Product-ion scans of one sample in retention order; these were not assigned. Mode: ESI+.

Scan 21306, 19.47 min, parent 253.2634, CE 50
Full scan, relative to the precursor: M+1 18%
78.0157/21|253.2636/100

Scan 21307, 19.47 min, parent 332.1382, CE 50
58.0650/39|91.0541/100|240.2683/22

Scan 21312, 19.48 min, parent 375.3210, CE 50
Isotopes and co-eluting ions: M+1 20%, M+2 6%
101.9629/100|115.9349/90|131.9798/88|322.3468/84

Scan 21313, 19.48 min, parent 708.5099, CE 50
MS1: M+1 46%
100.9614/6|244.1605/6|251.0478/12|327.0776/88|383.1398/65|413.6555/7|439.2025/68|495.2661/92|551.3277/100|607.3873/59

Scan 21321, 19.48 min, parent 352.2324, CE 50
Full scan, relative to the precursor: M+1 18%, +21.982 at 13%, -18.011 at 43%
62.3992/82|83.1579/75|89.3996/87|105.6338/100|187.4418/79

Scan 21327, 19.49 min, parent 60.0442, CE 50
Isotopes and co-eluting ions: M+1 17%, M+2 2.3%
42.0338/1|43.0178/31|60.0443/100

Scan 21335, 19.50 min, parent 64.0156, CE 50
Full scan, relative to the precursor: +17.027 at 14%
41.1578/91|41.5398/85|43.5386/82|45.1677/100|50.6705/93

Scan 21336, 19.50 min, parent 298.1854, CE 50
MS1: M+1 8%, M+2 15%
91.5321/90|121.0286/100|136.0631/92|149.9892/79|202.6232/91

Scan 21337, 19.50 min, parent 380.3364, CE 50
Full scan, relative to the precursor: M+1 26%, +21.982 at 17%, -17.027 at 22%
57.6497/93|66.9229/89|73.1985/93|84.9461/88|91.5326/97|106.2184/91|219.5264/84|237.9045/84|272.3460/100|279.5326/85

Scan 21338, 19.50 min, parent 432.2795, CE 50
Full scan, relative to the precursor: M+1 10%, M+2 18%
52.9914/80|80.0697/80|133.0855/100|141.8987/81

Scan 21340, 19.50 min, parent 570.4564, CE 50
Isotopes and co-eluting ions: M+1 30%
89.0596/74|96.3149/86|98.7920/74|110.2256/100|429.2097/82

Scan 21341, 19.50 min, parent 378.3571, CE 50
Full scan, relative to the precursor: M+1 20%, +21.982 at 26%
53.3289/89|68.4802/87|80.8949/88|89.7099/96|99.3241/83|111.3606/100

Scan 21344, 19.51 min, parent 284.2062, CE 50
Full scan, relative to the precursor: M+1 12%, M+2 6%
55.2648/84|76.2478/100|88.2759/80|88.5936/82|92.8122/76|102.7432/92|134.3796/85|156.4032/90

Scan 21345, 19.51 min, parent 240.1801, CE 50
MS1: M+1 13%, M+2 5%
65.6508/83|66.0352/92|104.7168/100|120.5362/100|186.5110/98

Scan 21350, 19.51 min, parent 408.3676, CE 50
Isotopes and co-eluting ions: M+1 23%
70.1614/92|72.7675/86|79.8840/87|87.6424/82|94.6040/95|101.0292/88|103.3576/98|210.3045/100|231.5544/96|280.6354/79

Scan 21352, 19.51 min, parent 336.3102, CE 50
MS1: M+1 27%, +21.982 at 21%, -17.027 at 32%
61.2382/87|108.7061/100|131.4119/86|140.0252/90|175.9706/77|212.3601/80|224.9105/82|234.3511/74

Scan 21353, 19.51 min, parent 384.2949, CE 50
59.0491/100|79.9508/70|107.9841/65|109.0379/71|287.3472/83|355.8065/94

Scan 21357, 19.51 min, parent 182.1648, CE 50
71.9460/99|83.4179/98|96.2071/90|100.2389/100|103.6991/98

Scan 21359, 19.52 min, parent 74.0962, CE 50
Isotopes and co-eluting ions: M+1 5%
46.0651/10|74.0964/100

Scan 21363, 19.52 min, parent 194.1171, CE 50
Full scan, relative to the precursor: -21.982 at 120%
50.7363/25|56.5139/23|58.0650/28|94.5499/26|135.0443/100|194.1175/92

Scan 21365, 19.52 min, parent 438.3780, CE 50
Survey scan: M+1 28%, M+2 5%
58.9632/56|66.0981/57|89.0595/100|228.9602/62|272.9584/60|328.8544/59

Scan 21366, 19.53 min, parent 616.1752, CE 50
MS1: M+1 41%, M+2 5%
109.9374/11|119.1384/11|146.9451/11|368.3223/12|497.1425/50|498.1491/85|557.1603/83|616.1769/100

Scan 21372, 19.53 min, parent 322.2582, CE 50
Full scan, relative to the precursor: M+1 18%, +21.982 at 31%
119.8328/100|121.8337/82|130.8672/72|235.9221/82

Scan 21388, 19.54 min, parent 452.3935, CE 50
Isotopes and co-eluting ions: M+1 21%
57.6838/89|89.0600/100|89.0970/81|122.4951/78|204.0987/75

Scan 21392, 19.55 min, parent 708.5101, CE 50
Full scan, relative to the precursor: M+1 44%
327.0772/91|356.7858/7|383.1390/54|439.2021/57|495.2655/100|517.3987/7|551.3276/67|589.1398/7|607.3873/35|644.5740/8

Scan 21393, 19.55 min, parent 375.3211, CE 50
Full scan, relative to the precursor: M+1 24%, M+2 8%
50.5193/82|99.0017/90|165.1623/95|220.6731/100

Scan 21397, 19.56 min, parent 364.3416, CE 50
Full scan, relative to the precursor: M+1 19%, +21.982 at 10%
51.9180/82|78.0257/100|92.0601/90|201.1102/94

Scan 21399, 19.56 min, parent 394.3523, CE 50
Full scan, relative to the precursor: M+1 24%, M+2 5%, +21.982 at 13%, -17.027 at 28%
59.9348/100|127.0050/100|135.0756/99|186.0755/94|279.9475/96

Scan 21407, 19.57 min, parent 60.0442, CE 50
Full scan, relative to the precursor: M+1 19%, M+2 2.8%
42.0337/1|43.0178/29|60.0443/100

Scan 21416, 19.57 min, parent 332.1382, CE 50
58.0650/39|91.0541/100|240.2683/25

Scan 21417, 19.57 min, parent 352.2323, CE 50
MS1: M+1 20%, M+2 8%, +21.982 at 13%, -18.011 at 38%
75.1311/74|75.5425/85|110.0083/77|158.3488/91|192.6766/85|231.5317/100

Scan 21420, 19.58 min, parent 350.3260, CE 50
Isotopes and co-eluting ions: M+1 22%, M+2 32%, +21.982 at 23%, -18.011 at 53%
194.9537/96|236.1259/87|250.2703/94|302.7395/100|328.9797/96|340.8784/90

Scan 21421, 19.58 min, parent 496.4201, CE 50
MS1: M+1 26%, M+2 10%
89.0597/100|124.4324/60|165.6722/58|210.6251/60|214.5342/55

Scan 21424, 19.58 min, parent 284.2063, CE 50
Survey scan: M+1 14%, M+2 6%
80.3236/83|81.8351/79|112.4922/89|124.8663/85|129.8900/80|218.6753/100

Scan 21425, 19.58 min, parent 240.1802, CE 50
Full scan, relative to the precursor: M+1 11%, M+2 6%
51.8193/86|53.7937/78|58.3537/94|107.8030/92|115.4908/88|152.2689/100

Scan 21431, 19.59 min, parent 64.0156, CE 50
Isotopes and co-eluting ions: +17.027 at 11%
41.2732/85|42.2333/97|42.4281/91|48.4999/95|48.9504/91|49.4349/94|49.7481/81|53.5535/100|58.8585/79|60.0700/95

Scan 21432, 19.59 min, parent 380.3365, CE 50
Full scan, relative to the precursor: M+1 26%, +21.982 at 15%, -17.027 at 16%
89.0600/100|89.4531/95|90.4794/91|90.7409/85|140.7221/86|152.9969/82|177.8088/87|314.5983/84

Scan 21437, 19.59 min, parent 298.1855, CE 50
103.7525/100|196.4355/70

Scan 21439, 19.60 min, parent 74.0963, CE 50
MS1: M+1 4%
46.0651/10|74.0964/100

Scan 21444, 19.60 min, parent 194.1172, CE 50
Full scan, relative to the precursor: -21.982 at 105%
58.0651/43|70.9221/18|135.0440/100|194.1174/55

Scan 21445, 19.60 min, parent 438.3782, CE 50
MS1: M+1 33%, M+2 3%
79.3449/93|95.1469/90|119.7419/94|133.0860/97|161.7733/78|206.5420/92|256.5541/100|306.2801/94|433.1802/92

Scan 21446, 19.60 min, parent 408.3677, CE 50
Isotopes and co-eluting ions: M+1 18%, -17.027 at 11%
50.4879/75|55.6591/83|62.2651/64|63.4361/67|66.8209/68|88.8311/61|89.0600/100|315.7663/69

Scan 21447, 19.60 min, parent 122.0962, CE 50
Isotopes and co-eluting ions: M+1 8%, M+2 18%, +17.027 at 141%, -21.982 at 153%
43.3907/6|43.4901/7|56.9609/6|60.3485/7|105.3110/8|122.0963/100

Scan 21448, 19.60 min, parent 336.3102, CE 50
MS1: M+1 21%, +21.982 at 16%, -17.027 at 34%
53.0839/78|67.0553/75|75.0716/100|77.4905/87|84.3197/79

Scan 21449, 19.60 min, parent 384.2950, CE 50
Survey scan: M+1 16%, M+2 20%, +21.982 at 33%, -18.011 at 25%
52.6154/92|62.8936/91|81.0570/89|81.4135/93|350.1213/100

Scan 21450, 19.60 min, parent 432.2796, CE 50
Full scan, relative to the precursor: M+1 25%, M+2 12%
81.0596/94|303.8378/100|321.1550/90|348.7146/96

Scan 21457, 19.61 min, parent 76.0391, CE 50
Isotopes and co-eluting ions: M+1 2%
44.7704/34|58.6263/37|76.0393/100

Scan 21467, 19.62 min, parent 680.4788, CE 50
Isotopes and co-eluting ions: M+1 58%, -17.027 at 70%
84.7209/86|103.6841/70|158.9957/79|178.3113/82|297.9558/100|351.5530/84

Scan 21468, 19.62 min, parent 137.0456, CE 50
45.4938/9|54.7291/12|64.5205/12|137.0457/100

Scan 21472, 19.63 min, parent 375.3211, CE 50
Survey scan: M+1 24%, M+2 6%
73.1504/100|171.3352/84|234.3634/86|290.6708/99|325.3176/95

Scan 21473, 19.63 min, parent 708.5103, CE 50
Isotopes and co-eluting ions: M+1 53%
82.9348/8|147.1167/12|251.0465/26|327.0781/84|358.1085/7|383.1385/59|439.2025/59|495.2649/100|551.3274/84|607.3943/39

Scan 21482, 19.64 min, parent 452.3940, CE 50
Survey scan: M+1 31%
50.2837/81|50.2870/76|64.6693/82|89.0593/100|93.5409/82|96.2695/80|113.3139/80|178.6254/90|257.9215/86

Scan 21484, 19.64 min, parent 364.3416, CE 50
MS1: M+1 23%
57.9212/87|92.9564/90|92.9973/99|163.9868/95|172.1379/87|179.9588/91|193.0585/90|209.2524/85|218.0684/86|259.9863/100

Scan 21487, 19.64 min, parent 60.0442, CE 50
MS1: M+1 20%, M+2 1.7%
42.0337/1|43.0178/32|60.0443/100

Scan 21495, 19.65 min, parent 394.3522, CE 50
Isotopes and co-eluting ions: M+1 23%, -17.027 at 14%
51.9421/79|57.0703/96|67.0125/83|394.3480/100

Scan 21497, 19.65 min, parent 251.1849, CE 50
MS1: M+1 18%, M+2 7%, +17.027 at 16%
59.0492/100|59.5083/35|65.4949/39|74.0814/38|86.0981/37

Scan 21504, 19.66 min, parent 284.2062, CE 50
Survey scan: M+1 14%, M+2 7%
89.0600/87|92.0138/100|141.6383/80

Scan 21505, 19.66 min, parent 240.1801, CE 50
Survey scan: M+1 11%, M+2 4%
77.1069/100|124.1493/93|126.1322/93|217.1706/99

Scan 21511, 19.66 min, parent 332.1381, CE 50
58.0650/40|91.0541/100|240.2683/24

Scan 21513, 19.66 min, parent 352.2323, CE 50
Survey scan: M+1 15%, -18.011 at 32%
81.4771/97|86.5157/100|94.2663/96|103.4515/89|126.2060/94|186.6154/93

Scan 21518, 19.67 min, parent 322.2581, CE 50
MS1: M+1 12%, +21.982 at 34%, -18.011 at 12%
69.7706/99|244.5688/97|311.0368/100

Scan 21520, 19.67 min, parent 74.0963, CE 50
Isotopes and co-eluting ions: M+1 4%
46.0650/11|74.0963/100

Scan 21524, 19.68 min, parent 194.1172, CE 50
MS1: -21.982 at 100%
58.0652/28|72.9511/17|135.0439/100|194.1176/68

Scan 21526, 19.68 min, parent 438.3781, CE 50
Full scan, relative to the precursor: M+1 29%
86.8643/46|89.0595/100|185.0443/45|337.9731/46

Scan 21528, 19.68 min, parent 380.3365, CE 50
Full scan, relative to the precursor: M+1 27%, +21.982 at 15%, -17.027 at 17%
57.8536/86|58.7871/94|125.7148/100|214.0374/86|214.2816/95|273.8654/88

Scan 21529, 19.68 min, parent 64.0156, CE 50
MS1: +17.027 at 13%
40.1666/100

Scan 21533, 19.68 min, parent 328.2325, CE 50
96.7276/100|121.1274/86

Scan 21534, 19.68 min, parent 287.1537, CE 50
79.0544/29|81.0698/34|97.0051/65|99.0803/42|177.0674/100|180.0810/89|181.0883/29

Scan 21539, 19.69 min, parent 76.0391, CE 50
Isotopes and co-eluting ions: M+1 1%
40.1043/35|42.3053/38|43.5232/45|47.8131/31|50.9035/37|60.6797/32|63.9760/35|65.6454/39|73.7583/35|76.0393/100

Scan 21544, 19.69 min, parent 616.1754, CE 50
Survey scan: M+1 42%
150.0860/10|185.8133/10|243.8913/11|497.1424/36|497.2246/11|498.1489/100|542.1098/12|555.0671/11|557.1638/74|616.1753/88

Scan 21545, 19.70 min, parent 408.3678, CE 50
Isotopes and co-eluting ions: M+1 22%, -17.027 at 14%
65.3301/100|66.4270/97|164.6464/97|182.1676/96

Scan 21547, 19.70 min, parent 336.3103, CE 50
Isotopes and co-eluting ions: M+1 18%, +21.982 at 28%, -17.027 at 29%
55.0442/87|60.5708/86|77.5331/93|106.0419/100|122.6116/98|260.7162/88

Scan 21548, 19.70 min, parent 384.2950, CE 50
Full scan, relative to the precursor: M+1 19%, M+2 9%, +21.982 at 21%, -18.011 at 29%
62.2273/81|102.0116/93|128.4620/87|192.2680/100|195.5395/93|369.8677/87

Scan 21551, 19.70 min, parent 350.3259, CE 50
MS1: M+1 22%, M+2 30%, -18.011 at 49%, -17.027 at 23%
70.8318/79|93.4009/69|94.6841/91|99.1608/91|146.8040/74|170.8519/100|176.4623/75

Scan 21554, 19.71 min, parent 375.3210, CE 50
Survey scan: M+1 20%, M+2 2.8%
57.2706/92|78.9694/100|112.7748/92|166.6889/94

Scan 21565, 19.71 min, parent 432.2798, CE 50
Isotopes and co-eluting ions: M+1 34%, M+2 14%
54.9760/100|89.0598/69|135.0511/91|285.3092/77

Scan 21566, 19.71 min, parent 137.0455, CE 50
41.4275/12|41.8813/13|58.3163/12|83.8363/13|116.4716/14|124.8760/17|137.0458/100

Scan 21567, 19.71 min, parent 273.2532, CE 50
82.9165/27|106.0642/31|131.9499/31|167.0723/63|168.8983/26|180.0809/100

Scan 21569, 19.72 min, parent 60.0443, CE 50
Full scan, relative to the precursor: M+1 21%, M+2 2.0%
42.0337/1|43.0178/32|60.0443/100

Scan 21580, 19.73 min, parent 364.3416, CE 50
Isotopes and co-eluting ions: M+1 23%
64.5308/84|81.1992/89|357.4487/100

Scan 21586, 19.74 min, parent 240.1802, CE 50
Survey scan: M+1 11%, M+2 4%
50.9215/67|52.9402/58|89.0599/100|165.1290/68

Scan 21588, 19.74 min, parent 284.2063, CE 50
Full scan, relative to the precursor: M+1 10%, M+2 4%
61.3303/84|94.5540/100|102.2931/80

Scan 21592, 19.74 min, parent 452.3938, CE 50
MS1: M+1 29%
89.0597/100|107.9397/67|164.2087/66|338.9439/77|349.8751/66

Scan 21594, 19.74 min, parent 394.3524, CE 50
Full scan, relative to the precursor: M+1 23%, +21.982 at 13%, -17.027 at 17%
104.0878/86|149.9978/71|201.9708/81|327.0440/96|394.3478/100

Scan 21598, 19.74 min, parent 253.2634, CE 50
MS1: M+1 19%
63.6068/17|71.6308/17|85.0756/19|104.4934/19|178.4368/18|253.2661/100

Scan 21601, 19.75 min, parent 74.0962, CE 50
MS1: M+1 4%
46.0650/11|74.0963/100

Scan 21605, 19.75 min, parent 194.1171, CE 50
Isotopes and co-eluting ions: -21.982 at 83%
55.9407/14|58.0651/40|107.0499/18|135.0439/100|194.1180/36

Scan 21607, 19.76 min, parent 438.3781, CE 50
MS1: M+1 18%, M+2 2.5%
61.6441/50|78.2376/46|89.0596/100|133.0858/57

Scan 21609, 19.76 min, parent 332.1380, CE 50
58.0650/41|91.0541/100|240.2683/24

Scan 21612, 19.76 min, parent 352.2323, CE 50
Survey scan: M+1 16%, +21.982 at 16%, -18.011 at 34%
50.6806/100|77.5162/98|95.1055/83

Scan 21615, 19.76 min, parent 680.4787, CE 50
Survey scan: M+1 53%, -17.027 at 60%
72.3552/75|85.5256/86|93.5601/85|116.7417/100|120.8253/85|323.8670/85|394.1395/84|550.0557/81

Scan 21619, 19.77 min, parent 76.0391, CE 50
63.4482/48|65.7802/40|76.0394/100

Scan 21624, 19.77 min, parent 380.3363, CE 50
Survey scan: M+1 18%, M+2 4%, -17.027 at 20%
75.3310/85|86.7719/97|93.7412/100|279.5223/85

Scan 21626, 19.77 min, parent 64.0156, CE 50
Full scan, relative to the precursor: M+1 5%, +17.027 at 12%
62.1404/100

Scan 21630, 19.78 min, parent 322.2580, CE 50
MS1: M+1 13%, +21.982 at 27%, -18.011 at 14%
50.8812/92|59.8452/82|62.5650/93|63.7630/82|146.6404/100|154.8698/87|168.8802/94

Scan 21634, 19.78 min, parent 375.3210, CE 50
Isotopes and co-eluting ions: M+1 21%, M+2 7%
50.2306/95|53.7162/89|59.3011/90|60.6456/98|64.8143/94|96.3363/81|151.5777/100

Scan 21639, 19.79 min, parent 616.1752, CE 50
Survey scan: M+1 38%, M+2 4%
92.1248/15|335.7687/16|342.2506/11|497.1417/40|498.1520/84|557.1605/73|616.1742/100

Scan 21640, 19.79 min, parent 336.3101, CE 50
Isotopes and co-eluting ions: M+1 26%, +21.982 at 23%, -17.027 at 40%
56.2792/87|59.5530/98|69.4318/97|95.1376/100|175.3175/100

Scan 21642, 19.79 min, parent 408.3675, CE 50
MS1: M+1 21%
53.3597/76|89.0595/97|150.5512/100|182.1759/88

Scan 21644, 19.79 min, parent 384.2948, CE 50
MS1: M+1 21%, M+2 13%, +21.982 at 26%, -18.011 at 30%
57.3525/97|59.0493/100|102.8916/86|116.6531/88|122.7313/97|125.5476/93|132.5432/89|379.8769/92

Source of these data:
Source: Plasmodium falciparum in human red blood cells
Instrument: Thermo Orbitrap Exploris 240
Health: infected
Time: 8 h
Strain: PfD7-GFP
Material: red blood cells
Treatment: vehicle (DMSO)
Run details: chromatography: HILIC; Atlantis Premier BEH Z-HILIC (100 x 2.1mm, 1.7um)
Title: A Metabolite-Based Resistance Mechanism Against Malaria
